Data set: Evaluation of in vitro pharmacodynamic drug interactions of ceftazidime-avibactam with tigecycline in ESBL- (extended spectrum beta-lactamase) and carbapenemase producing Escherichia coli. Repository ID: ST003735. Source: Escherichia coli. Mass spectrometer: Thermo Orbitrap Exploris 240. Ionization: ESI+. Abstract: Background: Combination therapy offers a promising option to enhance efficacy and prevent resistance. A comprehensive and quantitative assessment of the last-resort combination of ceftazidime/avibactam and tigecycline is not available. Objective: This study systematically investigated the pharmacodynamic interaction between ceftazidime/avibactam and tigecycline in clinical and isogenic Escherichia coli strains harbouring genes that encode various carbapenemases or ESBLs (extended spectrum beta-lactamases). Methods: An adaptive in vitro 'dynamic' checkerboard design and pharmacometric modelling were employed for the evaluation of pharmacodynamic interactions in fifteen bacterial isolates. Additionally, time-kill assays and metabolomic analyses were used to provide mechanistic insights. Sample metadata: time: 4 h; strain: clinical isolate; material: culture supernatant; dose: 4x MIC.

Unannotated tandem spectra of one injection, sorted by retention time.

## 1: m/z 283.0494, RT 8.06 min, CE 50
peak_mz	Abund
120.7012	11
121.1061	12
124.1117	14
124.9985	12
143.7965	11
228.4259	100

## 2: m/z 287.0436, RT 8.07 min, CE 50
peak_mz	Abund
63.1796	23
120.0825	23
142.0853	43
228.4100	100

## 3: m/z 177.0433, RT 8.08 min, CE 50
peak_mz	Abund
58.0212	100
89.9404	75
91.4520	75
111.3343	85
155.6832	76

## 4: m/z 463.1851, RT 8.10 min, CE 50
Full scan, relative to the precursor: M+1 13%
peak_mz	Abund
70.0652	18
85.3864	12
115.2253	13
118.0151	11
220.9157	14
228.4174	100

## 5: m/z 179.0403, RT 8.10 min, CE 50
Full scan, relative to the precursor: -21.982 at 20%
peak_mz	Abund
43.9586	80
51.7438	72
54.1703	76
92.6869	87
96.5323	81
96.6932	76
100.4979	100
142.9723	79

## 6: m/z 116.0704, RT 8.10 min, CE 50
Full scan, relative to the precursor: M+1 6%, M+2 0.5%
peak_mz	Abund
70.0650	100
116.0705	21

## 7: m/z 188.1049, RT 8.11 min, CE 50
peak_mz	Abund
70.0650	100
71.0683	84

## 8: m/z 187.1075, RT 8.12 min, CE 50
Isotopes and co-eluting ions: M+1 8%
peak_mz	Abund
70.0650	100
187.1073	4

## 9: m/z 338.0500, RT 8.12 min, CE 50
peak_mz	Abund
50.2440	25
53.1660	21
70.0654	39
83.1811	25
84.0807	41
114.8069	24
228.4179	100
275.0124	29

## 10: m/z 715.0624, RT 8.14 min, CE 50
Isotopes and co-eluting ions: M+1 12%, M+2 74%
peak_mz	Abund
228.3322	20
228.3873	80
228.4375	96
228.4479	100
228.4969	34
679.2215	27

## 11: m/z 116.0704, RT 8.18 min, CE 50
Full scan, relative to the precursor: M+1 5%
peak_mz	Abund
70.0650	100
116.0705	21

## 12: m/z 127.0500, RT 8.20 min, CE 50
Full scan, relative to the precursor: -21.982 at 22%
peak_mz	Abund
81.0446	100
127.0498	13

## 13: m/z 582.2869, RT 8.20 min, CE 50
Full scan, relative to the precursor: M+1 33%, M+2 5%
peak_mz	Abund
70.0651	13
90.6828	9
127.8095	8
228.4239	100

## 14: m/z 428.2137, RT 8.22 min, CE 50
peak_mz	Abund
65.3854	40
68.0279	40
86.4374	44
90.7955	44
97.4958	42
117.8412	42
174.0137	91
228.4077	100
228.4315	50

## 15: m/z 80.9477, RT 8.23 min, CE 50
peak_mz	Abund
40.9853	1
80.9477	100

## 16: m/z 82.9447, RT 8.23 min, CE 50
peak_mz	Abund
52.1216	2
82.9448	100

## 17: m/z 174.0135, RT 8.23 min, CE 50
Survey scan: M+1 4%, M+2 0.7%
peak_mz	Abund
40.7845	13
42.2809	13
71.6247	14
119.1808	14
133.7387	12
137.9696	15
174.0137	100

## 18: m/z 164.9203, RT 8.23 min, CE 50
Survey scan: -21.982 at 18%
peak_mz	Abund
95.0490	64
119.0494	53
123.0440	100
162.9559	12
164.9203	23

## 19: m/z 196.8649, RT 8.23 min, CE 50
peak_mz	Abund
70.0651	100
80.9474	41
93.0436	40
98.0601	94
120.0431	28

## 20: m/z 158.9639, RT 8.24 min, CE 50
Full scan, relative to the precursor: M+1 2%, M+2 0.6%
peak_mz	Abund
90.9765	100

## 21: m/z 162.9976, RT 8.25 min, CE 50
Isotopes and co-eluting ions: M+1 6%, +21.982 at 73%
peak_mz	Abund
45.8070	11
53.2979	10
55.6662	10
60.5596	12
62.9816	100
65.0025	10
72.7915	11
98.3695	12
106.5203	11
135.3780	10

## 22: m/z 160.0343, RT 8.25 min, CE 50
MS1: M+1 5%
peak_mz	Abund
89.0957	4
90.9768	13
91.9804	8
160.0343	100

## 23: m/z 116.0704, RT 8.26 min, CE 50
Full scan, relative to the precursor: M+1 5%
peak_mz	Abund
70.0650	100
116.0705	23

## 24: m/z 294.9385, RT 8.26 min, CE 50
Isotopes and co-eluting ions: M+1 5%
peak_mz	Abund
53.8063	5
64.2133	4
64.4575	5
90.9765	100
136.0756	6
158.9644	12
228.4164	47

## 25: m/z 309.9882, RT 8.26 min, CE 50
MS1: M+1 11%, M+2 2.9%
peak_mz	Abund
90.9761	4
148.1996	4
174.0136	100
195.9958	25
228.4028	40
228.4356	25

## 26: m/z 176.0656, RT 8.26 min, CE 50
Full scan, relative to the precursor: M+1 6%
peak_mz	Abund
43.1045	16
47.5899	16
99.8701	17
176.0659	100

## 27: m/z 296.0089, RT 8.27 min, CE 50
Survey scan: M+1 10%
peak_mz	Abund
160.0344	100
228.4042	11
228.4350	6

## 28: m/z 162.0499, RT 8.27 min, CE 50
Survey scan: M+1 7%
peak_mz	Abund
40.8179	22
60.4215	23
65.9367	22
99.5540	28
118.9887	22
130.2946	23
162.0505	100

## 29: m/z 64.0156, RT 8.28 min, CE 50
peak_mz	Abund
41.3716	86
48.3016	100
52.8893	87

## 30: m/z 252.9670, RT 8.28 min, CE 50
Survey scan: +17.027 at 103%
peak_mz	Abund
58.2990	7
73.4655	6
93.1515	6
96.6404	7
119.4291	8
147.9251	6
184.9800	74
228.3983	58
228.4311	100

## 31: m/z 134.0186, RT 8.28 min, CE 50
peak_mz	Abund
43.9761	53
66.9861	49
68.2249	55
134.0180	100

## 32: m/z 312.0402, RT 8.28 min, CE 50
peak_mz	Abund
90.0975	9
146.1494	9
176.0657	100
299.8525	8

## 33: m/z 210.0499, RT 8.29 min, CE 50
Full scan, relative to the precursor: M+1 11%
peak_mz	Abund
48.3205	34
57.0696	31
66.2699	33
76.6533	38
92.7533	31
104.0308	28
150.2183	34
191.3225	29
210.0499	100

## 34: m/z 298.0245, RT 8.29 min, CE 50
peak_mz	Abund
57.3329	8
94.1376	8
143.6655	8
162.0497	82
215.7599	8
228.3962	27
228.4280	100

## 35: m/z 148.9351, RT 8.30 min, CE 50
peak_mz	Abund
40.2313	9
80.9478	100
81.5634	9
83.7646	8
92.5924	9
93.0704	10
103.0547	9
112.6483	9

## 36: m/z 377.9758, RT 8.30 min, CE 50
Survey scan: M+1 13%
peak_mz	Abund
72.9694	55
91.9907	45
174.0138	100
210.1641	55

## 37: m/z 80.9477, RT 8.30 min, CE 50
peak_mz	Abund
44.4648	1
48.5280	1
80.9477	100

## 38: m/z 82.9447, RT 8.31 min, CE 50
peak_mz	Abund
43.7666	3
53.8003	3
75.2510	3
82.9448	100

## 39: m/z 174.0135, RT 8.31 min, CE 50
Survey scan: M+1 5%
peak_mz	Abund
52.0477	58
54.3737	56
55.2514	56
68.5482	58
88.4480	68
90.4983	74
159.2785	62
159.6463	68
174.0128	100

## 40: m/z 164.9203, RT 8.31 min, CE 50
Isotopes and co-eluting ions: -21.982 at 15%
peak_mz	Abund
95.0493	75
119.0493	49
123.0444	70
164.9205	100

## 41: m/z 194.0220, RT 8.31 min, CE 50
peak_mz	Abund
71.3060	48
76.7244	51
80.7097	50
95.9649	58
194.0236	100

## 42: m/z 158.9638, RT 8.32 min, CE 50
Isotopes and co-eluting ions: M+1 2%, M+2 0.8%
peak_mz	Abund
90.9765	100

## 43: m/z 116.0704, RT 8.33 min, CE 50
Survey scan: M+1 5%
peak_mz	Abund
70.0650	100
116.0705	23

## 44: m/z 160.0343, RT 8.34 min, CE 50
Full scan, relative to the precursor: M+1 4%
peak_mz	Abund
61.5402	6
71.1512	7
81.5253	6
160.0345	100

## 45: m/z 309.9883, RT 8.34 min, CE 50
peak_mz	Abund
166.8169	27
174.0139	100
195.9945	39
227.0372	26

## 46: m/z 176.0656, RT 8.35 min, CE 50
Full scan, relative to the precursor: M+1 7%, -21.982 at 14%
peak_mz	Abund
57.9287	42
123.0184	37
176.0662	100

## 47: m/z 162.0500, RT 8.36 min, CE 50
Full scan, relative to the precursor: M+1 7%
peak_mz	Abund
58.3984	57
82.5844	54
162.0498	100

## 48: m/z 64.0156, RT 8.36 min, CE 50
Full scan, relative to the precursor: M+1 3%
peak_mz	Abund
45.4703	88
49.3530	100
51.5599	94

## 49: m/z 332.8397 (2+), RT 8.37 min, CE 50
peak_mz	Abund
78.8275	6
80.9477	69
85.9712	5
90.9767	10
91.0540	100
142.2817	5
151.8127	6
228.3966	22
228.4285	67
229.9971	5
240.2685	20
620.7346	6

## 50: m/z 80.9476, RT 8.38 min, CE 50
peak_mz	Abund
74.9145	1
80.9477	100

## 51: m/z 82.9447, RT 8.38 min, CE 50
peak_mz	Abund
42.0336	2
74.1076	1
82.9448	100

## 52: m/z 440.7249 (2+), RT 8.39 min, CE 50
peak_mz	Abund
92.9307	8
94.5302	8
117.4251	7
138.9070	11
151.0673	8
151.9917	8
159.6874	8
196.8658	10
198.8635	15
211.0704	8
228.4172	100
245.1118	11
256.8257	10
268.9059	7
425.4408	8

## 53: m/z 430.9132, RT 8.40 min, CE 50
peak_mz	Abund
80.9478	100
82.9447	16
90.9767	28
138.9068	6
158.9648	10

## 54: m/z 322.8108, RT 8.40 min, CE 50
peak_mz	Abund
50.3047	8
76.5737	7
80.9477	66
106.4161	8
108.6412	7
178.8810	8
228.4171	100
258.6068	10

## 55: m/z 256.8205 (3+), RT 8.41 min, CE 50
peak_mz	Abund
80.9477	100
82.9448	34
98.0601	8
98.0965	28
228.4238	7

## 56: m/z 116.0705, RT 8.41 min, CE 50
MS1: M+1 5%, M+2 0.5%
peak_mz	Abund
70.0650	100
116.0705	22

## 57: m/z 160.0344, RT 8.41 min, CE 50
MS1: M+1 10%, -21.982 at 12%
peak_mz	Abund
65.8649	23
68.1381	20
71.7993	19
72.7976	18
94.5829	19
160.0346	100

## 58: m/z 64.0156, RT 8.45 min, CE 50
peak_mz	Abund
40.7688	80
41.5206	74
41.9364	75
42.6200	75
43.1757	75
43.8299	100
44.0375	74
44.5211	84
45.2335	83
47.3264	85
47.5570	84
48.6280	85
50.8483	88
51.8514	91
53.3869	74
54.0041	74
60.0355	100
64.0156	93

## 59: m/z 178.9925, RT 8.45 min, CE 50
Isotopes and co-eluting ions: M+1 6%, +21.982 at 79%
peak_mz	Abund
61.0802	86
62.9816	90
122.0995	79
165.0999	83
178.9925	100

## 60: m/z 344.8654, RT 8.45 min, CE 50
peak_mz	Abund
56.5332	12
80.9474	22
82.9452	13
88.4840	12
204.5251	13
228.4275	100

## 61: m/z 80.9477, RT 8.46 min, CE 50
peak_mz	Abund
50.5756	1
53.3130	1
54.0338	1
80.9477	100

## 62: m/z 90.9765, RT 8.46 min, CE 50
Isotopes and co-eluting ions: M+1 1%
peak_mz	Abund
46.9869	68
64.3401	59
73.5245	59
77.3476	52
90.9766	100

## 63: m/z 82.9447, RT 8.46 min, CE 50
peak_mz	Abund
42.0337	8
65.0057	3
82.9448	100

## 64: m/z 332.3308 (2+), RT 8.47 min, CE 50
peak_mz	Abund
91.0541	100
228.4171	19
240.2684	27
332.3307	56

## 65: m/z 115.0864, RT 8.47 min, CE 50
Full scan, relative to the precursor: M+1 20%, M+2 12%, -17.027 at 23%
peak_mz	Abund
70.0650	100
115.0868	7

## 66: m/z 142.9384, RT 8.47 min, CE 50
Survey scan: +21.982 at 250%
peak_mz	Abund
43.2307	69
44.6169	73
55.1266	74
70.1126	73
78.5428	73
86.0963	100

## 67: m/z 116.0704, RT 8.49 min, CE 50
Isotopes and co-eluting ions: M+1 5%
peak_mz	Abund
70.0650	100
116.0705	23

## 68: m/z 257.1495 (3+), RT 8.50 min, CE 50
peak_mz	Abund
84.0808	11
98.0598	41
98.0963	100
99.9552	5
126.0555	12
156.2276	5
164.6016	5
173.0863	5
179.2771	4
228.4018	18
228.4340	17
303.2786	5
495.2609	5
639.8002	5

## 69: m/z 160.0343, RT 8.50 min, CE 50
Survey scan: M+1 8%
peak_mz	Abund
50.6430	33
60.8642	35
92.7408	34
109.8831	37
115.2159	36
121.2459	32
143.3235	34
160.0343	100

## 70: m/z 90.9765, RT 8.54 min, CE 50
peak_mz	Abund
45.0528	100
62.2820	81
64.0737	89

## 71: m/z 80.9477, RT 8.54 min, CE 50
peak_mz	Abund
54.0341	20
66.5760	18
80.9477	100

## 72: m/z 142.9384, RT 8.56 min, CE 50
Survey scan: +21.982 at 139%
peak_mz	Abund
70.0651	93
80.0826	74
86.0963	100
123.8564	58

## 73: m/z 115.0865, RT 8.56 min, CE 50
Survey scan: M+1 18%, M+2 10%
peak_mz	Abund
70.0650	100
115.0866	8

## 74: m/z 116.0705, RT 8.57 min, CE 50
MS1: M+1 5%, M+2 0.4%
peak_mz	Abund
70.0650	100
116.0705	22
